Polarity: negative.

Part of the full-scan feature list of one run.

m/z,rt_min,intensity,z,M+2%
807.629,16.38,9.1e0,-,-
132.924,16.38,7.7e0,-,-
902.665,16.39,2.5e1,-,-
714.191,16.39,1.4e1,-,-
425.366,16.40,1.3e1,-,-
150.898,16.41,9.1e0,-,-
141.929,16.41,6.1e0,-,-
709.574,16.41,1.2e1,-,-
705.481,16.41,5.1e0,-,-
234.819,16.42,3.8e1,-,-
144.927,16.42,3.4e1,-,-
692.535,16.43,1.7e1,-,-
184.862,16.44,2.6e1,-,-
424.332,16.44,2.0e1,-,-
118.899,16.44,1.2e1,-,-
657.512,16.44,4.6e0,-,-
437.340,16.45,1.1e1,-,-
747.388,16.46,1.0e1,-,-
670.494,16.46,9.1e0,-,-
901.670,16.46,4.5e1,-,-
118.931,16.46,1.2e1,-,-
757.419,16.47,2.8e1,-,-
805.202,16.47,1.1e1,-,-
274.792,16.47,1.1e1,-,-
264.164,16.47,1.0e1,-,-
709.562,16.48,1.8e1,-,-
927.230,16.48,1.8e1,-,-
901.686,16.49,3.7e1,-,-
306.756,16.49,9.9e0,-,-
806.634,16.49,7.4e0,-,-
815.411,16.49,4.1e0,-,-
125.927,16.50,2.3e1,-,-
698.490,16.50,1.0e1,-,-
613.461,16.51,4.1e1,-,-
406.279,16.51,2.2e1,-,-
325.181,16.52,2.3e1,1,-
645.525,16.52,1.1e1,-,-
308.752,16.52,9.1e0,-,-
195.820,16.52,1.3e1,-,-
202.858,16.53,1.6e1,-,-
